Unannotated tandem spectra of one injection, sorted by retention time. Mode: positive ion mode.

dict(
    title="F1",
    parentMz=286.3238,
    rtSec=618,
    ms2=[(103.0759,13.3),(117.9571,10.4),(124.0765,10.9),(163.1053,13.8),(166.1622,11.7),(184.8805,9.6),(207.1707,9.3),(219.0093,10.1),(220.2216,14.6),(266.2906,16.2),(268.3013,12.8),(268.9182,16.2),(284.2906,100.0),(284.3257,19.4)]
)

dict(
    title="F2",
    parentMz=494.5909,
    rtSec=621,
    ms2=[(226.9483,100.0),(270.3173,54.8),(492.5523,46.3)]
)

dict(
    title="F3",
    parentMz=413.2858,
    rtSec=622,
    ms2=[(107.0480,49.7),(157.0992,56.8),(171.0069,36.0),(189.0126,26.6),(191.9813,33.1),(213.0738,28.1),(242.9998,26.6),(243.9377,38.9),(256.1867,40.3),(283.1801,29.5),(301.1327,72.0),(308.2284,35.3),(336.1090,29.5),(343.1885,32.4),(346.6781,33.8),(371.1599,23.0),(384.1971,40.3),(391.1924,31.7),(391.7871,33.8),(395.3765,26.6),(410.4724,64.8),(411.3013,31.0),(411.4698,100.0)]
)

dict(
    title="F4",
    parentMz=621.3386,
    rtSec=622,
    ms2=[(101.1172,27.7),(117.9616,35.4),(132.9909,30.6),(146.1141,55.4),(147.1156,20.9),(263.1270,21.4),(297.1615,18.9),(310.2865,21.4),(348.8903,22.3),(352.8497,19.4),(429.2496,21.4),(460.2216,37.4),(461.2334,38.4),(462.2226,19.4),(462.2531,20.9),(464.8538,23.8),(466.2065,19.4),(472.1344,22.8),(474.2386,25.2),(497.3029,19.4),(534.2730,37.9),(547.2559,19.4),(561.2854,100.0),(562.2856,30.6),(579.3663,20.4),(593.2784,34.5),(593.3340,20.9),(618.5743,20.9)]
)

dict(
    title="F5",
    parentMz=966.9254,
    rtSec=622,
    ms2=[(90.9717,3.8),(158.9634,3.8),(226.9513,3.7),(226.9867,5.0),(227.9512,7.0),(270.3074,3.3),(292.9188,3.8),(306.1353,3.8),(329.1539,3.4),(360.8923,4.1),(424.9060,3.4),(468.6809,3.4),(472.7877,3.7),(491.9040,3.8),(494.5638,100.0),(495.2946,21.9),(495.5671,28.4),(496.5674,11.0),(499.6092,3.4),(587.7565,6.4),(646.7736,3.4),(681.1535,3.5),(692.7449,3.7),(829.7756,3.5),(829.8559,3.4),(833.5123,3.8),(867.1332,4.4),(945.8088,3.4)]
)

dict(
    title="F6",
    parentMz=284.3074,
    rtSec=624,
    ms2=[(189.1647,82.0),(200.8680,92.0),(216.9200,100.0),(219.9824,72.0),(235.8944,86.0),(236.9441,74.0),(241.9148,78.0),(261.0323,74.0),(262.9008,76.0)]
)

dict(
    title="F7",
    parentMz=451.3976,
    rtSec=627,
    ms2=[(193.0468,30.8),(201.1386,35.8),(207.2505,30.0),(219.8994,30.8),(249.9139,29.2),(267.8580,40.0),(269.3259,30.0),(296.8520,32.5),(317.9014,30.8),(337.8437,30.0),(338.8615,45.8),(342.3290,46.7),(348.0200,32.5),(381.2981,100.0),(385.1876,31.7),(413.2608,36.7),(414.2762,44.2),(416.8121,37.5),(419.3149,30.8),(420.3100,32.5),(436.4870,34.2),(448.2514,25.0),(448.3853,22.5),(449.2747,30.8)]
)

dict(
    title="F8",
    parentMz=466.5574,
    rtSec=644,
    ms2=[(158.9617,85.7),(185.8829,48.8),(191.1076,60.7),(192.0635,54.8),(200.9467,52.4),(208.1685,61.9),(226.9494,100.0),(227.9587,58.3),(238.2108,52.4),(242.2819,78.6),(254.8657,52.4),(265.9610,57.2),(269.9534,53.6),(271.3156,50.0),(285.8148,59.5),(286.0403,46.5),(298.8650,47.6),(310.8750,54.8),(314.8108,50.0),(333.8314,48.8),(333.9769,64.3),(374.3545,47.6),(425.0773,54.8),(428.8734,48.8),(432.7816,51.2),(464.2906,50.0),(464.3892,45.2),(464.5155,51.2)]
)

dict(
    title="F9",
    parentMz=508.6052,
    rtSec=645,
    ms2=[(172.1154,72.4),(190.8958,65.5),(211.9590,86.2),(215.0184,67.2),(226.9505,67.2),(271.3181,75.9),(306.8957,84.5),(334.8140,81.0),(346.7885,60.3),(354.8144,88.0),(371.8210,75.9),(397.3369,67.2),(426.1326,65.5),(441.2922,69.0),(453.7663,67.2),(467.3419,93.1),(492.5361,82.8),(500.8588,63.8),(504.2365,67.2),(505.3205,51.7),(505.3833,74.1),(506.5302,63.8),(506.5600,100.0),(506.8052,69.0)]
)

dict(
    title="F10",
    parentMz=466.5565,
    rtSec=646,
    ms2=[(158.9607,60.9),(159.9614,40.0),(172.1135,32.2),(207.8881,32.2),(214.2524,40.9),(226.9501,100.0),(242.2861,39.2),(254.9907,35.7),(256.0629,34.8),(267.2634,34.8),(294.9435,34.8),(298.1441,31.3),(327.1390,39.2),(352.8172,26.1),(354.8010,44.4),(363.9356,33.9),(383.7960,38.3),(397.2672,32.2),(399.2016,36.5),(401.8186,40.0),(424.3408,33.0),(427.2774,39.2),(430.9154,39.2),(463.2767,34.8),(463.4082,48.7),(464.2936,38.3),(464.7473,39.2)]
)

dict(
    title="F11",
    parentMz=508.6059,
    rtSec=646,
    ms2=[(158.9622,73.6),(172.1135,42.5),(226.9487,70.1),(254.1365,52.9),(256.2542,40.2),(257.2587,43.7),(270.3140,54.0),(271.3167,42.5),(279.1523,44.8),(284.2953,42.5),(284.3273,46.0),(301.1868,47.1),(306.8933,66.7),(382.8413,44.8),(414.7786,44.8),(443.8719,41.4),(444.0774,40.2),(453.7996,46.0),(467.3525,100.0),(468.3514,36.8),(476.2962,43.7),(485.8216,47.1),(489.8000,43.7),(505.2985,32.2),(506.4356,40.2),(506.5371,41.4)]
)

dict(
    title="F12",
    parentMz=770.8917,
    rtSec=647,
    ms2=[(135.1762,8.9),(158.9615,29.6),(226.9505,100.0),(228.9551,7.6),(232.9091,7.4),(263.1266,9.7),(269.1772,7.4),(362.9297,31.2),(363.9324,12.6),(398.3040,7.2),(413.2625,7.6),(430.9112,21.0),(431.9152,9.7),(441.2974,7.7),(454.9654,7.4),(498.9016,41.0),(499.9116,10.8),(524.8625,6.7),(566.8920,16.3),(568.9036,6.7),(613.4881,8.4),(634.8831,16.8),(635.8917,8.4),(636.8724,9.4),(702.8880,11.4),(766.5592,7.1),(766.7881,8.7),(767.5547,6.9)]
)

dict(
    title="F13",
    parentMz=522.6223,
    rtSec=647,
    ms2=[(111.0440,33.3),(144.9738,22.6),(158.9663,30.2),(163.1086,23.3),(184.8901,64.8),(186.8839,30.2),(195.0581,25.1),(211.9313,22.0),(249.9280,27.7),(252.8784,20.8),(263.1247,22.6),(270.3115,48.4),(271.3204,35.9),(280.8981,23.9),(293.2025,27.7),(301.1800,23.3),(320.8600,100.0),(350.8013,23.3),(351.2898,27.0),(358.1482,25.1),(388.7019,29.6),(388.8510,36.5),(388.9217,22.0),(478.3320,23.9),(488.8410,28.3),(516.7501,29.6),(519.2915,22.6),(520.5803,32.1)]
)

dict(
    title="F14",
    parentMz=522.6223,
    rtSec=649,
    ms2=[(184.8877,45.3),(185.8934,28.7),(209.1125,31.3),(216.9970,30.0),(226.9504,58.0),(230.2706,28.7),(235.1316,28.0),(238.9036,31.3),(250.8789,30.0),(252.8769,30.0),(257.9009,30.0),(267.2993,26.7),(279.1917,39.3),(318.8654,31.3),(320.8631,100.0),(320.9408,28.0),(327.2040,31.3),(330.8388,40.7),(388.8484,82.0),(388.9409,28.7),(389.8535,32.0),(489.3180,26.7),(497.2952,32.7),(501.6501,29.3),(519.3292,67.4),(520.4413,30.7),(520.5779,76.7),(520.8278,51.3)]
)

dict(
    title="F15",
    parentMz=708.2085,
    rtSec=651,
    ms2=[(223.0843,26.6),(226.9494,100.0),(226.9897,33.8),(235.1310,30.2),(264.1224,26.6),(301.1824,27.3),(323.8849,28.1),(368.7731,26.6),(373.0933,30.9),(403.2234,28.8),(430.9149,51.1),(448.8752,34.5),(460.8542,27.3),(488.8657,29.5),(494.5770,35.3),(495.2536,30.9),(505.3781,25.9),(520.3062,28.1),(568.8981,27.3),(575.8388,25.9),(634.8743,26.6),(643.8965,26.6),(671.5256,28.8),(704.5751,41.0),(705.4206,26.6),(705.5030,27.3),(706.4825,36.0),(706.5201,42.5)]
)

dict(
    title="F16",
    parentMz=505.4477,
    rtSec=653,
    ms2=[(69.9710,71.4),(153.9219,50.0),(158.9630,68.5),(168.1487,74.3),(169.0454,81.4),(184.8896,50.0),(226.9516,61.4),(243.9341,52.8),(252.2700,51.4),(252.8837,65.7),(253.8690,50.0),(256.2594,100.0),(256.3020,72.8),(270.3172,90.0),(284.3463,51.4),(299.1232,57.1),(303.1782,58.5),(312.3156,52.8),(321.8568,51.4),(368.3979,52.8),(374.8824,77.2),(390.8374,62.8),(397.2221,57.1),(441.2908,64.3),(465.1747,51.4),(474.8143,51.4),(485.7978,75.7),(488.7943,60.0)]
)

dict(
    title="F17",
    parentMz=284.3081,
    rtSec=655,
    ms2=[(127.1416,76.0),(133.9797,64.8),(158.9709,100.0),(163.9684,83.3),(175.0002,79.6),(185.1108,70.4),(187.0821,70.4),(189.1404,66.7),(200.9799,59.3),(207.1767,90.8),(218.9183,70.4),(229.1721,66.7),(252.2675,74.1),(266.2877,64.8),(282.2775,57.4)]
)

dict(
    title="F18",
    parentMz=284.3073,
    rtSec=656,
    ms2=[(100.9591,90.0),(116.0647,70.0),(137.1312,80.0),(148.9307,92.0),(203.9888,74.0),(215.8924,88.0),(237.1250,82.0),(248.9840,100.0),(256.2599,76.0),(261.9208,88.0),(263.8843,74.0)]
)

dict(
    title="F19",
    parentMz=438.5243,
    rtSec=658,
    ms2=[(158.9655,69.8),(214.2617,84.9),(219.0797,67.9),(238.9056,71.7),(242.2862,71.7),(252.8745,66.0),(264.1283,67.9),(284.2758,67.9),(306.1451,81.1),(322.8590,77.4),(323.7875,88.7),(341.1996,81.1),(371.1611,47.2),(386.8498,100.0),(389.1708,71.7),(394.4343,81.1),(408.8456,66.0),(434.3069,71.7),(436.2419,77.4)]
)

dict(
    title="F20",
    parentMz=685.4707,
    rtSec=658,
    ms2=[(158.9598,69.4),(159.9658,45.5),(226.9493,100.0),(240.0946,29.8),(241.0856,41.3),(250.8810,30.6),(253.8849,43.0),(273.1580,49.6),(299.8121,38.0),(311.9372,33.9),(346.7774,32.2),(354.8896,32.2),(362.9324,30.6),(424.1588,30.6),(430.9081,29.8),(498.8832,30.6),(505.7038,32.2),(507.3702,32.2),(515.8925,28.9),(616.4485,24.8),(645.3860,32.2),(647.4507,32.2),(651.8643,33.1),(661.2432,28.9),(663.7175,36.4),(682.4931,22.3),(683.4296,33.9)]
)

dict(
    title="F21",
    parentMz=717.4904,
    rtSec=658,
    ms2=[(132.0329,30.0),(158.9642,35.8),(164.9175,33.3),(226.9486,100.0),(241.0393,40.9),(243.9497,35.8),(244.8396,30.0),(282.8413,40.9),(289.1356,38.4),(321.1700,87.5),(347.2112,31.7),(362.9318,92.5),(379.9012,31.7),(419.2723,67.5),(427.9260,40.0),(447.0544,34.2),(447.9034,75.0),(461.2068,57.5),(462.2173,32.5),(487.3784,33.3),(494.5919,41.7),(518.3457,30.8),(524.8187,33.3),(580.8468,32.5),(583.8724,35.8),(598.3996,35.0),(686.4348,39.2),(714.5587,30.8)]
)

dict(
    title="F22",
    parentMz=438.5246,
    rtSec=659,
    ms2=[(98.9173,24.6),(184.8827,19.0),(226.9531,59.3),(243.2938,19.4),(243.9400,21.3),(253.8654,18.5),(273.1740,18.0),(279.1542,18.5),(303.8366,18.5),(306.8939,36.0),(308.8945,19.9),(310.1592,18.0),(320.8607,29.9),(321.8597,32.2),(329.2466,19.0),(353.2599,19.9),(358.2792,21.8),(371.1629,100.0),(372.1661,32.7),(376.9040,25.1),(378.8695,19.0),(391.3328,19.4),(392.7397,19.4),(399.6967,19.9),(409.2435,23.2),(411.3867,31.3),(415.9344,18.5),(416.3120,19.4)]
)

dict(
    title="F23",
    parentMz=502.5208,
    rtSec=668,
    ms2=[(92.0570,27.6),(158.9608,27.6),(184.8822,24.1),(200.9500,26.9),(226.9486,45.4),(227.9554,54.6),(229.0063,36.2),(229.9682,33.3),(233.1058,26.2),(252.8757,36.2),(254.8790,24.8),(270.8837,26.2),(301.1772,28.4),(320.8646,47.5),(329.2370,27.6),(364.9241,31.2),(368.9949,24.8),(388.8462,47.5),(431.9084,34.0),(439.1536,24.8),(445.6593,29.1),(450.4707,31.9),(461.3263,24.8),(491.5760,29.8),(499.3601,21.3),(500.4193,25.5),(500.5176,100.0)]
)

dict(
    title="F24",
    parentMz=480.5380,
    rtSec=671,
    ms2=[(159.9359,23.0),(206.0435,22.5),(223.0247,21.0),(228.2344,35.5),(228.2628,20.0),(248.1492,22.0),(256.2570,71.5),(256.2943,22.5),(271.3128,19.5),(284.2942,23.0),(315.1470,19.5),(321.1931,22.0),(323.1866,20.5),(342.8602,20.5),(371.3344,36.0),(377.3109,26.5),(381.2997,19.0),(396.4138,19.0),(409.1320,19.0),(427.2929,22.0),(440.3094,19.0),(441.2923,100.0),(442.3188,26.0),(447.0494,20.0),(450.2465,25.0),(450.7492,20.0),(478.2653,19.5),(479.0182,22.0)]
)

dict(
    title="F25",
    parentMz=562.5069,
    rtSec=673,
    ms2=[(90.9812,18.1),(132.9840,17.2),(158.9623,34.5),(226.9492,100.0),(235.1280,19.4),(247.1659,16.0),(294.9373,32.8),(302.1678,16.0),(326.8865,17.2),(330.8511,26.7),(362.9219,65.1),(426.8901,15.5),(430.9155,70.3),(431.2975,15.5),(473.3376,15.1),(496.3314,18.1),(498.9049,16.0),(515.3965,17.2),(517.3776,19.8),(524.9977,16.4),(529.3163,25.9),(559.3811,35.8),(559.5219,19.0),(560.3743,16.8),(560.4323,16.4),(560.4996,29.7),(560.5309,33.6),(560.5699,32.8)]
)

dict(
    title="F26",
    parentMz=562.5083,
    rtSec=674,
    ms2=[(135.0506,11.8),(158.9620,17.7),(159.9634,9.5),(205.0560,10.2),(205.1215,10.6),(214.0333,9.5),(222.9680,11.1),(226.9500,100.0),(235.1276,10.4),(294.9389,41.1),(297.3394,11.1),(330.8430,9.7),(362.9238,87.3),(362.9781,10.6),(430.8546,9.5),(430.9129,63.1),(447.9052,12.8),(493.2845,10.9),(498.8907,11.3),(520.5688,15.8),(553.5917,10.6),(559.3682,22.2),(559.5162,25.1),(559.5898,15.6),(560.0156,12.1),(560.3882,15.1),(560.5219,34.8),(560.5867,21.8)]
)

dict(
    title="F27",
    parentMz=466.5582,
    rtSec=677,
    ms2=[(158.9611,54.0),(182.8992,82.6),(207.9160,63.5),(214.2138,69.9),(226.9377,74.6),(239.1365,61.9),(242.2739,100.0),(243.1266,55.6),(243.2911,79.4),(243.9336,44.5),(282.3329,61.9),(284.8069,58.8),(286.0237,57.2),(352.8008,46.0),(364.3635,76.2),(463.7893,61.9),(464.5079,50.8)]
)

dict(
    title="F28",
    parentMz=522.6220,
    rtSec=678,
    ms2=[(139.0747,14.6),(158.9630,13.0),(184.8871,36.4),(216.9168,13.3),(243.9372,16.2),(268.2557,13.0),(270.3135,21.1),(282.9652,13.3),(285.9496,13.6),(307.1280,14.0),(320.8619,70.5),(331.9541,12.7),(344.9821,13.0),(373.2195,21.8),(385.1800,14.6),(388.8477,41.2),(390.0469,13.6),(447.3365,15.3),(455.3197,13.0),(480.5119,100.0),(482.5219,14.0),(488.3324,14.6),(519.5609,22.4),(519.8268,14.3),(520.3192,13.0),(520.5004,15.6),(520.5766,55.5),(520.6594,13.3)]
)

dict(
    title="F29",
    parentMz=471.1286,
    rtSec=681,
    ms2=[(116.0527,29.2),(128.1405,37.4),(172.1134,60.6),(190.8798,36.7),(200.9515,74.1),(226.9560,75.5),(252.8811,27.9),(268.0180,53.1),(269.9640,48.3),(271.2081,25.2),(286.0372,27.2),(314.8223,30.6),(334.8076,27.2),(336.9124,28.6),(382.7784,25.2),(400.2794,26.5),(449.1031,35.4),(466.5392,100.0),(466.8214,31.3),(467.5420,92.5),(467.7679,32.7),(468.3106,28.6),(468.4613,37.4),(468.5272,34.7),(468.7586,29.2),(468.8004,26.5),(468.9266,29.2),(469.3710,49.6)]
)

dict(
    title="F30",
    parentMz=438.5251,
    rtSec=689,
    ms2=[(135.0093,71.7),(143.9831,86.7),(209.9068,73.3),(215.2580,70.0),(226.9510,55.0),(234.9079,58.3),(270.3152,55.0),(301.1301,66.7),(301.1750,90.0),(302.9774,58.3),(369.1701,75.0),(371.1553,100.0),(372.1727,43.3),(372.2167,80.0),(373.1581,60.0),(398.3694,78.3),(399.2558,68.4),(406.2059,60.0),(408.2744,70.0),(436.1786,48.3),(436.2253,40.0),(436.2587,68.4),(436.2920,65.0),(436.3668,61.6)]
)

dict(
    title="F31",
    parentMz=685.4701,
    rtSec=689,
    ms2=[(158.9618,38.1),(184.8857,38.1),(197.9756,49.5),(200.9525,45.3),(205.1301,36.1),(226.9521,100.0),(249.0904,36.1),(263.0620,40.2),(299.9121,37.1),(321.1999,41.2),(362.9224,33.0),(374.8903,42.3),(379.9208,37.1),(396.2984,40.2),(430.9071,54.6),(432.9227,38.1),(441.2826,47.4),(456.8245,42.3),(498.8883,66.0),(507.2986,41.2),(548.9045,43.3),(642.9514,37.1),(682.5452,36.1),(683.4356,46.4)]
)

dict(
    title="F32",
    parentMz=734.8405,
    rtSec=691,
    ms2=[(73.9963,9.3),(158.9608,13.6),(159.9580,8.9),(168.0658,8.7),(226.9485,100.0),(241.9514,9.1),(242.9214,8.0),(247.1274,9.1),(252.8960,8.0),(339.2973,8.0),(340.2695,7.8),(362.9177,16.2),(363.9242,11.5),(394.8014,8.7),(430.9098,40.5),(431.4778,8.9),(488.8757,9.3),(494.5640,8.2),(498.8558,9.3),(498.8979,12.5),(499.8877,14.5),(511.5699,9.7),(566.8828,7.8),(581.3157,7.8),(695.3694,8.4),(700.4647,8.0),(702.8641,13.6),(732.5106,8.7)]
)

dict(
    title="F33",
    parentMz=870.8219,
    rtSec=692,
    ms2=[(226.9505,100.0),(234.1125,9.1),(243.9343,8.9),(290.1148,8.9),(294.9372,8.5),(301.1649,10.2),(362.9261,24.4),(389.8468,7.6),(390.2596,10.0),(394.3635,12.2),(430.9125,40.1),(432.9147,8.1),(436.2881,8.1),(446.7266,8.1),(498.9067,18.7),(560.5257,8.7),(566.8822,17.0),(646.7678,7.8),(648.5255,8.9),(668.8455,8.7),(701.1777,7.8),(702.8625,9.4),(744.4584,8.5),(754.6922,8.1),(770.8363,13.5),(806.3380,9.4),(806.5076,7.6),(868.5703,11.3)]
)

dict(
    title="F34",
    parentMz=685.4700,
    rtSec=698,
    ms2=[(117.0900,25.5),(135.0510,25.5),(158.9601,32.9),(207.1052,25.5),(226.9512,100.0),(243.9397,27.7),(258.0508,28.5),(263.1241,29.2),(291.1232,27.7),(339.2182,29.2),(352.9025,27.7),(362.9247,54.8),(369.3165,27.7),(379.9258,27.0),(430.9200,27.7),(440.2141,26.3),(520.5975,32.1),(570.4478,24.1),(588.3605,25.5),(608.3998,26.3),(617.4271,27.0),(649.4346,27.0),(674.9194,38.7),(682.4667,30.7)]
)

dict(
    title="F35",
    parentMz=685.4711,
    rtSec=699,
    ms2=[(226.9491,100.0),(228.9492,11.1),(241.0399,11.1),(242.9223,11.7),(270.9722,11.1),(278.1784,16.6),(318.8771,14.6),(343.1554,12.0),(362.9244,35.4),(379.9181,20.9),(388.8420,11.4),(431.9137,11.4),(465.2402,11.4),(480.7234,12.0),(483.7568,12.0),(503.9386,11.7),(548.4628,12.9),(565.2062,11.1),(566.8864,16.6),(585.0624,14.3),(585.4307,12.3),(616.4478,12.0),(618.9211,11.4),(664.4452,22.0),(674.6655,18.0),(682.4062,14.3),(682.4530,11.7),(683.7327,18.6)]
)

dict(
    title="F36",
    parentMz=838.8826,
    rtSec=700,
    ms2=[(158.9621,25.7),(173.1091,7.0),(226.9495,100.0),(228.9478,7.7),(242.8751,8.1),(292.9555,6.7),(294.9350,13.6),(315.7509,6.6),(362.9168,29.7),(363.9276,9.5),(378.9164,8.4),(430.9125,52.2),(431.9152,10.3),(447.9005,6.6),(472.9088,11.5),(481.2022,6.7),(497.3016,7.8),(498.8989,38.1),(500.9034,7.3),(566.8851,77.8),(566.9899,8.9),(567.8954,8.9),(568.8777,6.9),(634.8744,29.7),(702.8613,49.9),(703.8551,14.7),(770.8451,29.4),(835.5226,7.5)]
)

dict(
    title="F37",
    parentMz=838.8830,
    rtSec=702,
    ms2=[(100.9009,7.6),(158.9604,24.9),(173.0786,9.1),(175.1183,8.1),(226.9476,100.0),(227.9540,11.3),(228.9555,7.4),(235.1294,8.2),(294.9375,10.8),(301.1784,7.7),(311.3315,7.4),(362.9231,35.4),(430.9123,44.3),(438.5064,8.1),(498.8999,30.8),(533.2744,8.2),(566.8889,44.2),(567.8875,11.9),(567.9338,9.1),(609.5129,8.1),(634.8755,33.3),(635.8734,12.0),(676.8474,7.7),(702.8610,72.7),(703.8675,12.2),(770.8575,12.4),(796.6511,8.1),(835.7558,7.7)]
)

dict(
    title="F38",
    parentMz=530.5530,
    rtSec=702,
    ms2=[(108.0799,7.8),(158.9599,6.3),(203.1010,7.3),(218.9148,8.0),(226.9497,100.0),(227.9546,12.8),(282.2827,7.3),(332.1427,8.2),(362.9314,15.1),(394.7862,9.2),(404.3226,6.7),(413.3331,9.2),(420.8981,7.4),(430.9123,6.3),(447.1176,8.4),(488.4908,9.9),(489.8158,9.4),(496.3304,9.5),(505.4085,6.9),(526.8132,12.6),(528.5494,20.6),(528.7795,8.8)]
)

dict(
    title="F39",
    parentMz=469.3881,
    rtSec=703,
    ms2=[(116.0498,13.0),(132.9841,11.4),(172.1142,53.9),(231.0895,13.6),(242.2559,11.2),(265.9630,11.2),(268.8631,10.8),(268.9545,23.5),(269.0230,16.0),(273.7973,12.1),(296.3319,12.1),(314.2964,10.8),(362.9221,13.0),(400.7934,11.4),(415.0639,16.6),(425.1402,14.2),(429.3117,11.2),(450.8089,12.7),(466.0263,16.3),(466.3216,14.8),(466.5323,100.0),(466.8173,13.3),(467.1054,13.6),(467.2780,21.4),(467.3223,12.7),(467.4539,11.7),(467.5360,57.2),(467.7883,13.6)]
)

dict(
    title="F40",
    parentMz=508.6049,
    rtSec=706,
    ms2=[(135.0553,39.4),(210.1117,49.0),(226.9531,100.0),(251.1634,40.4),(256.2641,62.5),(256.2932,52.8),(264.9378,39.4),(265.9788,45.2),(284.2928,75.9),(316.3174,48.0),(346.7925,40.4),(362.9365,44.2),(371.1669,40.4),(406.9285,42.3),(428.9028,45.2),(439.1465,51.9),(441.1532,42.3),(441.2817,40.4),(448.9801,39.4),(450.9011,40.4),(451.7806,45.2),(471.0864,42.3),(489.8029,39.4),(489.8337,40.4),(492.8294,46.1),(502.4554,39.4),(506.3982,39.4),(506.5624,47.1)]
)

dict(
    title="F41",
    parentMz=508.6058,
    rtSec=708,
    ms2=[(194.1936,41.6),(216.9492,64.1),(219.0003,39.3),(226.9523,100.0),(235.1276,45.0),(242.9259,41.6),(256.2582,77.6),(256.2964,39.3),(268.2962,42.7),(273.1779,42.7),(284.2894,40.5),(284.3297,45.0),(298.9100,68.6),(306.8875,40.5),(331.8273,40.5),(335.2151,65.2),(352.8080,57.3),(391.2469,39.3),(438.2357,46.1),(440.1322,48.3),(441.2802,61.8),(465.1277,46.1),(469.2146,43.8),(489.8098,51.7),(500.5653,56.2),(505.4558,43.8),(505.5113,40.5),(506.5489,46.1)]
)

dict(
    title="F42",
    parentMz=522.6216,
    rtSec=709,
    ms2=[(158.9639,34.7),(184.8864,20.9),(216.9216,49.0),(226.9511,26.5),(241.2623,18.4),(252.8803,21.4),(286.2160,20.4),(320.8619,66.3),(320.8900,32.1),(321.8677,22.5),(326.9151,19.9),(344.1699,20.9),(381.2299,20.9),(383.1949,21.9),(388.8516,59.7),(389.8472,19.4),(406.2626,21.4),(454.9765,27.0),(464.8751,18.9),(480.5172,28.1),(485.3206,19.9),(489.3069,46.4),(502.8977,18.9),(519.3441,27.0),(519.4297,37.2),(520.3184,36.7),(520.4374,23.0),(520.5776,100.0)]
)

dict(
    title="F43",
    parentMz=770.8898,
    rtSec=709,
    ms2=[(158.9659,15.5),(199.1145,7.5),(203.0688,5.9),(216.9202,6.4),(226.9494,100.0),(256.9518,6.9),(294.9368,9.0),(302.9639,6.1),(362.9225,16.3),(363.9207,15.9),(364.9303,7.4),(430.9127,45.7),(431.9220,5.9),(472.9001,5.8),(487.3090,6.2),(489.2529,5.8),(496.9966,8.7),(498.9010,30.3),(560.7006,7.4),(566.8881,23.4),(568.9075,5.8),(583.2676,5.9),(632.9883,5.9),(634.8777,13.1),(647.0771,5.9),(657.9779,6.4),(702.8823,6.1),(703.8657,5.8)]
)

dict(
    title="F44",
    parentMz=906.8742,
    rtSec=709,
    ms2=[(158.9622,15.3),(200.9492,14.7),(217.1049,7.8),(226.9498,100.0),(227.9713,7.8),(292.9289,9.2),(312.9461,8.2),(329.1393,8.6),(362.9236,17.7),(430.9097,13.1),(498.8983,14.5),(499.9250,8.0),(500.9223,8.8),(566.8794,9.6),(634.5215,8.0),(634.8722,32.7),(636.7194,8.0),(702.8564,15.3),(703.8677,12.5),(744.8719,8.0),(770.8454,20.4),(772.8466,9.0),(809.4502,8.6),(838.8149,9.0),(838.8595,9.2),(839.8392,8.0),(876.5301,8.6),(905.0974,8.2)]
)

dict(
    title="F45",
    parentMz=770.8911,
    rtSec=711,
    ms2=[(95.0389,6.1),(158.9626,16.5),(218.1356,6.7),(218.9270,5.7),(226.9493,100.0),(227.9524,6.0),(294.9435,16.8),(311.0021,6.3),(337.8555,5.6),(362.9264,18.6),(363.9239,5.4),(366.8912,6.6),(430.9123,33.3),(431.9199,10.2),(432.9110,6.7),(475.3706,5.6),(498.9023,27.3),(499.8986,8.3),(500.9047,6.1),(566.8860,29.7),(569.8671,5.8),(601.4283,5.6),(634.8666,15.9),(702.8651,6.6),(703.8677,7.2),(706.5541,5.6),(736.5949,5.6),(768.5241,5.4)]
)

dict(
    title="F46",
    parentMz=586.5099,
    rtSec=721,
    ms2=[(135.0596,25.4),(158.9618,48.5),(177.0091,28.4),(190.9093,24.3),(195.0929,29.0),(226.9480,100.0),(227.9585,25.4),(230.9978,25.4),(243.9357,47.9),(258.2224,27.8),(268.9501,24.3),(294.9326,37.3),(340.3430,23.7),(379.9165,55.0),(430.9140,45.6),(436.3286,26.0),(447.8987,28.4),(508.5224,24.9),(514.8526,24.3),(515.0333,26.0),(518.8300,23.7),(521.2765,26.0),(582.8765,27.2),(583.4293,30.8),(583.6246,48.5),(584.3715,47.9),(584.4142,26.6),(584.8785,33.1)]
)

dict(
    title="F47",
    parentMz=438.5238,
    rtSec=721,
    ms2=[(184.8773,82.0),(185.8854,76.0),(200.9521,80.0),(203.9796,92.0),(214.2455,100.0),(221.8545,88.0),(253.8718,76.0),(256.2559,82.0),(268.3042,70.0),(301.1711,100.0),(371.1515,64.0)]
)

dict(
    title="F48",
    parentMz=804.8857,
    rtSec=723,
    ms2=[(146.1107,12.2),(147.1214,8.4),(158.9610,16.2),(161.0423,8.8),(200.9494,8.4),(212.0197,9.9),(226.9488,100.0),(243.9307,8.4),(263.1241,9.0),(265.9588,12.2),(298.9129,8.8),(349.1941,8.2),(362.9230,22.7),(391.2227,8.8),(401.1306,8.8),(430.9109,46.9),(431.9209,8.6),(432.9138,14.3),(486.9385,8.2),(496.5780,8.2),(498.9032,17.9),(499.9054,10.1),(566.8822,17.9),(569.8794,8.8),(634.8694,13.7),(670.8016,8.0),(702.8517,9.9),(771.0507,8.8)]
)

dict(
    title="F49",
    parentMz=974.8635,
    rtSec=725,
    ms2=[(158.9657,21.5),(226.9504,100.0),(227.9537,13.3),(292.9532,8.5),(294.9382,18.3),(298.9178,8.3),(309.1380,10.2),(336.1205,8.7),(362.9259,54.8),(363.9292,9.3),(430.9130,40.7),(439.5213,8.9),(490.9238,9.3),(495.5666,13.5),(498.9026,15.9),(566.8862,10.2),(634.8745,21.3),(702.8654,43.7),(703.8640,22.4),(739.7811,8.9),(770.8534,31.9),(802.8032,9.8),(838.8359,36.8),(838.9080,10.4),(857.7704,9.4),(886.8032,8.7),(888.7780,8.9),(906.8281,13.0)]
)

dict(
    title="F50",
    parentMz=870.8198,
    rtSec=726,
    ms2=[(90.9775,8.3),(158.9608,14.7),(187.1013,7.7),(226.9494,100.0),(227.9498,8.1),(228.9524,7.9),(312.0424,8.3),(327.2253,8.5),(362.9223,19.4),(363.9191,8.1),(378.8907,9.0),(430.9170,39.7),(441.9323,7.7),(456.8472,9.8),(464.9360,9.6),(498.8966,12.2),(566.8882,22.0),(578.0313,8.3),(634.8845,12.6),(702.8669,11.7),(703.8670,7.9),(737.5091,8.1),(799.5270,7.9),(823.7905,8.8),(832.2612,8.1),(838.4684,10.3),(867.5579,16.2),(868.5920,12.2)]
)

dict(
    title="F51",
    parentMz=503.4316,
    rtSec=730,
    ms2=[(96.9205,33.3),(137.0101,34.1),(158.9612,35.7),(171.0729,32.5),(184.8838,41.3),(186.8887,34.1),(190.9072,46.0),(226.9508,40.5),(228.9557,33.3),(232.9234,34.1),(252.8786,32.5),(255.0442,28.6),(294.9320,32.5),(320.8644,30.2),(364.9350,23.0),(371.1823,30.9),(396.2713,27.8),(413.7508,38.1),(434.8981,33.3),(445.3273,27.8),(461.0038,33.3),(472.3679,28.6),(488.4257,27.8),(500.5214,100.0),(501.3443,22.2),(501.5193,50.0)]
)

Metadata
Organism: Cyanobacteria
MS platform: maXis
Preparation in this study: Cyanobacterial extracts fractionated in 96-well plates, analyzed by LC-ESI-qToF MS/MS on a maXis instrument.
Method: LC-ESI-qToF MS/MS, maXis
Project: Cyanobacteria
